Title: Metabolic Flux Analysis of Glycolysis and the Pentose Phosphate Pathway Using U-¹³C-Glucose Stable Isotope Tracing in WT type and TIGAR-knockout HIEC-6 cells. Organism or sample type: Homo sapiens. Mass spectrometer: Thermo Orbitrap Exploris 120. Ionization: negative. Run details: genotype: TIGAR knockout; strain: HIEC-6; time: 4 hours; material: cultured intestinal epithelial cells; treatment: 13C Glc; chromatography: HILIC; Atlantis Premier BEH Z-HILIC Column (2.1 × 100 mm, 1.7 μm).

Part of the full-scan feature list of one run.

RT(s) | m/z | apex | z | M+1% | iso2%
341 | 436.8279 | 1.2e6 | - | - | -
341 | 298.8584 | 5.5e5 | - | - | -
341 | 160.9297 | 5.4e5 | - | - | -
341 | 199.8992 | 3.3e5 | - | - | -
341 | 510.8591 | 3.3e5 | - | - | -
341 | 251.8641 | 2.6e5 | - | - | -
341 | 606.7654 | 1.8e5 | - | - | -
341 | 474.8127 | 1.5e5 | - | - | -
342 | 398.8861 | 1.3e6 | - | - | -
342 | 586.8543 | 7.5e5 | - | - | -
342 | 296.8948 | 3.4e5 | - | - | -
342 | 630.8181 | 2.1e5 | - | - | -
342 | 706.8128 | 2.0e5 | - | - | -
342 | 390.9003 | 1.6e6 | - | - | -
342 | 260.9391 | 4.4e5 | - | - | -
342 | 232.9024 | 2.7e5 | - | - | -
342 | 534.8047 | 2.6e5 | - | - | -
342 | 782.8073 | 2.2e5 | - | - | -
342 | 232.8556 | 1.9e5 | - | - | -
342 | 317.8686 | 1.9e5 | - | - | -
342 | 732.7221 | 1.9e5 | - | - | -
342 | 642.7738 | 1.8e5 | - | - | -
342 | 279.9491 | 1.6e5 | - | - | -
342 | 201.0710 | 1.7e6 | 1 | 24 | -
342 | 203.0822 | 4.3e5 | - | - | -
342 | 397.8897 | 2.8e5 | - | - | -
342 | 374.9108 | 2.4e5 | - | - | -
342 | 300.9093 | 1.8e5 | - | - | -
342 | 252.8617 | 1.7e5 | - | - | -
342 | 668.7156 | 1.6e5 | - | - | -
342 | 488.8772 | 9.0e5 | - | - | -
342 | 254.9133 | 7.3e5 | - | - | -
342 | 174.9470 | 6.7e5 | - | - | -
342 | 610.7996 | 3.7e5 | - | - | -
342 | 544.7970 | 3.4e5 | - | - | -
342 | 466.9315 | 2.4e5 | - | - | -
343 | 412.8822 | 6.4e5 | - | - | -
343 | 634.7452 | 2.1e5 | - | - | -
343 | 233.8535 | 1.9e5 | - | - | -
343 | 234.0286 | 6.3e5 | - | - | -
343 | 202.9324 | 5.1e5 | - | - | -
343 | 350.8386 | 5.0e5 | - | - | -
343 | 326.9984 | 4.9e5 | - | - | -
343 | 203.0740 | 2.9e5 | - | - | -
343 | 259.8585 | 2.4e5 | - | - | -
343 | 338.9887 | 2.2e5 | - | - | -
343 | 347.0131 | 1.9e5 | - | - | -
343 | 180.8999 | 4.2e5 | - | - | -
343 | 138.9713 | 2.9e5 | - | - | -
343 | 237.9023 | 1.8e5 | - | - | -
344 | 212.9104 | 3.9e5 | - | - | -
344 | 540.0539 | 3.2e5 | - | - | -
344 | 198.9833 | 1.6e5 | - | - | -
344 | 120.0316 | 2.3e5 | - | - | -
344 | 169.9852 | 5.0e5 | - | - | -
344 | 468.8020 | 4.5e5 | - | - | -
344 | 535.0373 | 3.9e5 | - | - | -
344 | 232.0130 | 3.3e5 | - | - | -
344 | 156.9818 | 2.5e5 | - | - | -
344 | 566.7789 | 4.0e5 | - | - | -
344 | 265.1480 | 3.2e5 | - | - | -
344 | 554.8230 | 2.1e5 | - | - | -
344 | 606.7553 | 1.7e5 | - | - | -
345 | 341.9988 | 2.9e5 | - | - | -
345 | 340.9776 | 2.1e5 | - | - | -
345 | 140.9869 | 1.6e5 | - | - | -
345 | 176.8899 | 1.1e6 | - | - | -
345 | 213.9083 | 7.6e5 | - | - | -
345 | 567.7767 | 5.6e5 | 1 | 25 | -
345 | 152.9864 | 3.8e5 | - | - | -
345 | 464.9678 | 3.3e5 | - | - | -
345 | 622.1699 | 2.5e5 | - | - | -
345 | 613.1401 | 1.1e6 | 1 | 23 | 7
345 | 388.0651 | 7.3e5 | - | - | -
345 | 434.8642 | 5.7e5 | - | - | -
345 | 616.1499 | 5.2e5 | - | - | -
345 | 532.8411 | 3.8e5 | - | - | -
345 | 391.0752 | 3.3e5 | - | - | -
345 | 197.8993 | 3.1e5 | - | - | -
345 | 290.0882 | 2.7e5 | - | - | -
345 | 601.7144 | 1.8e5 | - | - | -
345 | 624.1765 | 1.7e5 | - | - | -
345 | 596.8820 | 1.6e5 | - | - | -
345 | 116.9285 | 1.8e6 | - | - | -
345 | 342.9933 | 8.2e5 | - | - | -
345 | 602.7124 | 2.0e5 | 1 | 58 | -
346 | 344.0055 | 4.0e5 | - | - | -
346 | 589.7585 | 2.2e5 | - | - | -
346 | 470.7974 | 1.8e5 | - | - | -
346 | 366.9908 | 4.7e5 | - | - | -
346 | 336.8281 | 3.5e5 | - | - | -
346 | 318.8768 | 3.0e5 | - | - | -
347 | 134.8947 | 1.4e6 | - | - | -
347 | 198.8991 | 1.3e6 | - | - | -
347 | 354.8385 | 4.9e5 | 1 | 20 | -
347 | 597.8802 | 2.4e5 | - | - | -
347 | 196.9006 | 7.9e5 | - | - | -
347 | 280.8081 | 3.7e5 | - | - | -
347 | 262.8145 | 2.3e5 | - | - | -
347 | 218.9422 | 2.0e5 | - | - | -
347 | 213.9083 | 6.7e5 | - | - | -
347 | 299.8245 | 2.6e5 | - | - | -
347 | 408.0117 | 2.0e5 | - | - | -
347 | 197.8999 | 1.6e5 | - | - | -
347 | 569.0520 | 1.5e6 | - | - | -
347 | 402.9949 | 1.2e6 | 1 | 8 | -
347 | 247.0320 | 3.3e5 | - | - | -
347 | 567.0368 | 2.3e5 | - | - | -
348 | 570.0649 | 1.8e6 | - | - | -
348 | 691.0268 | 9.5e5 | 1 | 18 | -
348 | 823.9393 | 3.8e5 | 1 | 23 | -
348 | 130.0874 | 2.7e5 | - | - | -
348 | 696.0432 | 2.3e5 | - | - | -
348 | 845.9213 | 1.5e5 | - | - | -
348 | 575.0816 | 6.3e5 | - | - | -
348 | 444.9342 | 5.7e5 | 1 | 17 | -
348 | 670.9932 | 5.6e5 | 1 | 22 | -
348 | 593.0499 | 5.6e5 | - | - | -
348 | 196.9027 | 2.7e5 | - | - | -
348 | 822.9411 | 1.9e5 | - | - | -
348 | 323.0287 | 1.8e5 | - | - | -
348 | 426.9236 | 3.8e5 | - | - | -
348 | 73.0295 | 2.0e5 | - | - | -
348 | 713.0083 | 1.9e5 | - | - | -
348 | 276.8151 | 6.9e5 | 1 | 16 | 15
348 | 78.9601 | 2.3e5 | - | - | -
349 | 426.0222 | 1.8e6 | 1 | 12 | -
349 | 196.9010 | 4.2e5 | 1 | 15 | -
349 | 168.9813 | 2.5e5 | - | - | -
349 | 99.9257 | 2.4e5 | - | - | -
349 | 363.0194 | 1.9e5 | - | - | -
349 | 271.9261 | 1.8e6 | 1 | 11 | -
349 | 158.9391 | 8.0e5 | - | - | -
349 | 431.0389 | 6.4e5 | - | - | -
349 | 141.0170 | 6.1e5 | - | - | -
349 | 179.8920 | 3.2e5 | - | - | -
349 | 362.9522 | 2.8e5 | - | - | -
349 | 287.9210 | 1.8e5 | - | - | -
350 | 265.0426 | 1.7e6 | - | - | -
350 | 362.9734 | 3.3e5 | - | - | -
350 | 329.9875 | 3.0e5 | - | - | -
350 | 193.0265 | 2.5e5 | - | - | -
350 | 427.9641 | 2.0e5 | - | - | -
350 | 363.9251 | 1.9e5 | - | - | -
350 | 421.0644 | 1.6e5 | - | - | -
350 | 210.0285 | 6.1e5 | - | - | -
350 | 191.0197 | 3.6e5 | - | - | -
350 | 363.9644 | 2.7e5 | - | - | -
350 | 308.0055 | 2.0e5 | - | - | -
350 | 358.9478 | 1.9e5 | - | - | -
350 | 192.0181 | 1.8e5 | - | - | -
350 | 309.9539 | 1.7e5 | - | - | -
350 | 256.8617 | 5.6e5 | - | - | -
350 | 176.9360 | 1.7e6 | - | - | -
350 | 275.8722 | 2.7e5 | - | - | -
351 | 274.8722 | 1.8e6 | - | - | -
351 | 82.9541 | 1.1e6 | - | - | -
351 | 316.7790 | 1.1e6 | 1 | 29 | -
351 | 98.9491 | 9.2e5 | - | - | -
351 | 296.8291 | 5.1e5 | - | - | -
351 | 135.8948 | 4.0e5 | - | - | -
351 | 84.9512 | 3.8e5 | - | - | -
351 | 100.9461 | 2.4e5 | - | - | -
351 | 374.7973 | 2.3e5 | 1 | 21 | -
351 | 180.8421 | 2.2e5 | - | - | -
351 | 356.7869 | 2.0e5 | - | - | -
351 | 115.9207 | 1.8e5 | - | - | -
351 | 219.8523 | 1.7e5 | - | - | -
351 | 372.8084 | 2.5e5 | - | - | -
351 | 336.8782 | 1.9e5 | 1 | 33 | -
352 | 352.8495 | 2.0e5 | 1 | 22 | -
352 | 334.8390 | 1.7e5 | 1 | 35 | -
352 | 192.9114 | 4.1e5 | - | - | -
352 | 445.0531 | 5.7e5 | 1 | 15 | -
353 | 199.8510 | 1.1e6 | - | - | -
353 | 117.9287 | 9.5e5 | - | - | -
353 | 114.9341 | 4.0e5 | - | - | -
353 | 200.8512 | 2.5e5 | - | - | -
353 | 118.9269 | 2.3e5 | - | - | -
353 | 259.0232 | 2.2e5 | - | - | -
353 | 191.9838 | 7.2e5 | - | - | -
353 | 176.8952 | 5.2e5 | - | - | -
354 | 130.0227 | 5.7e5 | - | - | -
354 | 175.0158 | 4.3e5 | - | - | -
354 | 132.0293 | 1.8e5 | - | - | -
354 | 85.0295 | 6.1e5 | - | - | -
354 | 165.0193 | 3.0e5 | - | - | -
354 | 121.0295 | 2.7e5 | - | - | -
354 | 112.0121 | 2.6e5 | - | - | -
354 | 132.9002 | 2.0e5 | - | - | -
354 | 154.9656 | 5.2e5 | - | - | -
354 | 99.9257 | 2.9e5 | - | - | -
354 | 130.0227 | 1.2e6 | - | - | -
354 | 129.0194 | 6.6e5 | - | - | -
355 | 86.0328 | 1.3e6 | - | - | -
355 | 85.0295 | 8.0e5 | - | - | -
355 | 175.0159 | 6.1e5 | 1 | 10 | 20
355 | 395.9817 | 3.9e5 | 1 | 10 | -
355 | 173.0091 | 3.7e5 | 1 | 14 | -
355 | 132.0294 | 2.8e5 | - | - | -
355 | 87.0362 | 2.6e5 | - | - | -
355 | 131.0261 | 2.5e5 | - | - | -
355 | 111.0088 | 2.5e5 | - | - | -
355 | 88.0395 | 2.4e5 | - | - | -
355 | 296.0565 | 6.1e5 | - | - | -
355 | 133.0328 | 1.9e5 | - | - | -
355 | 236.9713 | 1.2e6 | 1 | 8 | -
356 | 118.9269 | 3.0e5 | - | - | -
356 | 192.9114 | 6.0e5 | - | - | -
356 | 117.9287 | 1.1e6 | - | - | -
357 | 194.9006 | 2.1e5 | - | - | -
357 | 138.9707 | 1.7e5 | - | - | -
357 | 117.9287 | 1.2e6 | - | - | -
358 | 176.8953 | 8.3e5 | - | - | -
358 | 236.9768 | 3.7e5 | - | - | -
359 | 271.9261 | 4.5e5 | 1 | 15 | -
359 | 199.8510 | 9.8e5 | - | - | -
359 | 289.0330 | 4.1e5 | 1 | 9 | -
359 | 99.9256 | 3.1e5 | - | - | -
359 | 402.9949 | 2.0e5 | - | - | -
359 | 172.0008 | 1.6e5 | - | - | -
359 | 236.9712 | 1.3e6 | - | - | -
359 | 387.1174 | 1.9e5 | 1 | 14 | -
360 | 189.0517 | 4.3e5 | 1 | 7 | -
360 | 440.1324 | 2.6e5 | 1 | 21 | -
360 | 273.8831 | 5.7e5 | - | - | -
360 | 357.1246 | 2.5e5 | - | - | -
360 | 203.0673 | 2.2e5 | - | - | -
360 | 201.0255 | 3.2e5 | - | - | -
360 | 190.9860 | 2.7e5 | - | - | -
360 | 238.9688 | 2.4e5 | - | - | -
360 | 350.8605 | 2.1e5 | - | - | -
360 | 218.9583 | 2.1e5 | - | - | -
361 | 192.9116 | 8.5e5 | - | - | -
361 | 78.9590 | 1.4e6 | - | - | -
361 | 327.0704 | 2.4e5 | - | - | -
361 | 319.0436 | 1.9e5 | - | - | -
362 | 132.9002 | 2.8e5 | - | - | -
363 | 141.0169 | 7.9e5 | - | - | -
363 | 137.8918 | 2.2e5 | - | - | -
363 | 236.9712 | 1.3e6 | - | - | -
363 | 216.8571 | 2.3e5 | - | - | -
363 | 176.8955 | 1.1e6 | - | - | -
363 | 194.9010 | 2.2e5 | - | - | -
363 | 177.8953 | 1.8e5 | - | - | -
363 | 158.9391 | 9.6e5 | - | - | -
363 | 177.9031 | 4.2e5 | - | - | -
364 | 176.8953 | 1.3e6 | - | - | -
364 | 114.9341 | 7.5e5 | - | - | -
364 | 236.9528 | 6.8e5 | - | - | -
364 | 536.0688 | 4.4e5 | 1 | 19 | -
364 | 541.0857 | 1.5e5 | - | - | -
364 | 118.9269 | 3.9e5 | - | - | -
364 | 133.0143 | 3.2e5 | - | - | -
364 | 242.0799 | 2.7e5 | 1 | 9 | -
364 | 191.9839 | 6.7e5 | - | - | -
364 | 130.0874 | 2.2e5 | - | - | -
365 | 168.0431 | 1.2e6 | 1 | 6 | 2
365 | 304.9790 | 4.0e5 | - | - | -
365 | 238.9130 | 1.9e5 | - | - | -
365 | 177.9031 | 3.9e5 | - | - | -
365 | 196.9044 | 3.3e5 | - | - | -
365 | 196.9027 | 6.0e5 | - | - | -
365 | 274.8799 | 2.0e5 | 1 | 20 | -
365 | 314.9301 | 1.8e5 | - | - | -
366 | 192.9114 | 1.3e6 | - | - | -
366 | 96.9696 | 1.3e6 | - | - | -
366 | 96.9601 | 3.2e5 | - | - | -
366 | 117.9287 | 1.8e6 | - | - | -
366 | 118.9269 | 4.5e5 | - | - | -
366 | 265.0426 | 6.1e5 | - | - | -
366 | 319.0436 | 1.8e5 | - | - | -
367 | 331.9276 | 3.4e5 | - | - | -
367 | 330.9297 | 2.3e5 | - | - | -
367 | 177.8953 | 1.5e5 | - | - | -
367 | 196.8852 | 3.4e5 | - | - | -
367 | 364.9677 | 2.0e5 | - | - | -
368 | 199.8510 | 1.6e6 | - | - | -
368 | 215.8595 | 4.0e5 | - | - | -
368 | 200.8512 | 3.6e5 | - | - | -
368 | 216.8465 | 2.0e5 | - | - | -
368 | 216.8608 | 1.6e5 | 1 | 21 | -
368 | 516.1067 | 8.7e5 | 1 | 18 | 16
368 | 274.8723 | 4.5e5 | - | - | -
368 | 372.8084 | 4.5e5 | - | - | -
368 | 197.8949 | 2.9e5 | - | - | -
368 | 614.0742 | 2.0e5 | - | - | -
369 | 260.8395 | 1.2e6 | - | - | -
369 | 194.8909 | 6.3e5 | - | - | -
369 | 278.8096 | 5.9e5 | 1 | 25 | 9
369 | 180.8827 | 5.1e5 | - | - | -
369 | 132.9002 | 4.0e5 | - | - | -
369 | 178.8843 | 3.9e5 | - | - | -
369 | 404.9042 | 3.1e5 | 1 | 27 | -
369 | 177.8881 | 3.0e5 | - | - | -
369 | 336.8781 | 2.4e5 | 1 | 32 | -
369 | 212.9009 | 2.2e5 | - | - | -
369 | 349.8123 | 2.0e5 | - | - | -
369 | 251.8450 | 2.0e5 | - | - | -
369 | 181.8784 | 2.0e5 | - | - | -
369 | 374.7974 | 1.8e5 | 1 | 38 | -
369 | 236.8170 | 1.7e5 | - | - | -
369 | 197.8855 | 1.6e6 | 1 | 12 | 5
369 | 135.8948 | 9.2e5 | 1 | 7 | 35
369 | 98.9559 | 8.1e5 | - | - | -
369 | 261.8349 | 7.8e5 | 1 | 13 | -
369 | 174.9374 | 4.9e5 | - | - | -
369 | 257.8450 | 4.8e5 | - | - | -
369 | 234.8199 | 4.4e5 | - | - | -
369 | 218.9422 | 4.4e5 | - | - | -
369 | 213.8988 | 4.0e5 | - | - | -
369 | 180.8421 | 3.5e5 | - | - | -
369 | 178.8441 | 3.4e5 | - | - | -
369 | 318.8675 | 3.1e5 | 1 | 24 | -
369 | 376.7458 | 2.8e5 | 1 | 34 | 16
369 | 356.7868 | 2.7e5 | 1 | 23 | -
369 | 276.8422 | 2.6e5 | - | - | -
369 | 181.8810 | 1.7e5 | - | - | -
369 | 98.9643 | 1.7e5 | - | - | -
369 | 158.9391 | 1.1e6 | - | - | -
369 | 114.9341 | 8.8e5 | - | - | -
369 | 314.7846 | 6.1e5 | 1 | 23 | -
369 | 99.9257 | 5.0e5 | - | - | -
369 | 168.9111 | 1.8e5 | - | - | -
369 | 272.8291 | 1.7e5 | - | - | -
369 | 199.8510 | 1.7e6 | - | - | -
369 | 218.8519 | 1.6e6 | - | - | -
369 | 354.7978 | 2.8e5 | - | - | -
369 | 274.8261 | 2.4e5 | - | - | -
369 | 297.8288 | 2.1e5 | - | - | -
370 | 588.0749 | 2.1e5 | - | - | -
370 | 340.7960 | 1.8e5 | - | - | -
370 | 200.8588 | 1.7e5 | - | - | -
370 | 176.8952 | 7.5e5 | - | - | -
370 | 594.0950 | 3.7e5 | 1 | 13 | -
370 | 168.9893 | 3.5e5 | - | - | -
370 | 599.1118 | 1.7e5 | - | - | -
370 | 238.9129 | 1.6e5 | - | - | -
371 | 192.9114 | 1.1e6 | - | - | -
371 | 114.9341 | 7.4e5 | - | - | -
371 | 191.9838 | 6.1e5 | - | - | -
371 | 177.8953 | 1.6e5 | - | - | -
371 | 141.0169 | 7.5e5 | 1 | 8 | -
371 | 194.9010 | 1.6e5 | - | - | -
372 | 180.8421 | 1.9e5 | - | - | -
372 | 117.9287 | 1.6e6 | - | - | -
372 | 196.8948 | 3.1e5 | - | - | -
373 | 192.9114 | 1.0e6 | - | - | -
373 | 141.0169 | 7.8e5 | - | - | -
373 | 485.1988 | 6.0e5 | 1 | 24 | -
374 | 191.9838 | 6.4e5 | - | - | -
374 | 259.0225 | 2.4e5 | - | - | -
374 | 134.0472 | 3.5e5 | - | - | -
375 | 96.9696 | 7.4e5 | - | - | -
375 | 168.9893 | 3.4e5 | - | - | -
375 | 199.8510 | 1.3e6 | - | - | -
375 | 193.0263 | 1.9e5 | - | - | -
376 | 191.0197 | 3.3e5 | - | - | -
376 | 660.8833 | 3.2e5 | - | - | -
376 | 589.9047 | 2.2e5 | 1 | 31 | -
376 | 682.8651 | 2.0e5 | - | - | -
376 | 573.3985 | 1.7e5 | 2 | 108 | -
376 | 662.8313 | 1.6e5 | 1 | 42 | -
376 | 280.4504 | 5.1e5 | - | - | -
376 | 621.9293 | 4.3e5 | - | - | -
376 | 283.4577 | 4.1e5 | 2 | 23 | -
376 | 216.8585 | 3.0e5 | - | - | -
376 | 563.4059 | 2.6e5 | - | - | -
376 | 282.9589 | 2.4e5 | - | - | -
376 | 483.9363 | 2.1e5 | - | - | -
376 | 545.9322 | 2.1e5 | 2 | 44 | -
376 | 216.8467 | 1.8e5 | - | - | -
376 | 626.9466 | 1.7e5 | - | - | -
376 | 565.9008 | 1.6e5 | - | - | -
376 | 158.9391 | 1.2e6 | - | - | -
376 | 566.9252 | 1.2e6 | - | - | -
376 | 280.9492 | 9.6e5 | 2 | 23 | -
376 | 263.4753 | 9.6e5 | 1 | 6 | -
376 | 482.9394 | 7.7e5 | - | - | -
376 | 197.8949 | 6.6e5 | - | - | -
376 | 217.0030 | 5.6e5 | - | - | -
376 | 194.9010 | 2.9e5 | - | - | -
376 | 111.0088 | 2.2e5 | - | - | -
376 | 486.9588 | 2.1e5 | - | - | -
376 | 432.8683 | 1.9e5 | - | - | -
376 | 549.9396 | 1.8e5 | - | - | -
376 | 278.8096 | 1.7e5 | - | - | -
376 | 564.4166 | 1.6e5 | - | - | -
376 | 275.8721 | 1.6e5 | - | - | -
376 | 178.8843 | 8.2e5 | - | - | -
376 | 481.9418 | 5.6e5 | - | - | -
376 | 427.8514 | 5.0e5 | - | - | -
376 | 565.4146 | 4.8e5 | - | - | -
376 | 193.0264 | 3.4e5 | 1 | 19 | 24
376 | 487.9564 | 3.2e5 | - | - | -
376 | 410.9139 | 3.1e5 | - | - | -
376 | 516.9731 | 2.4e5 | 2 | 35 | -
376 | 426.8536 | 2.4e5 | - | - | -
376 | 609.9608 | 2.0e5 | 1 | 22 | -
376 | 198.8932 | 2.0e5 | - | - | -
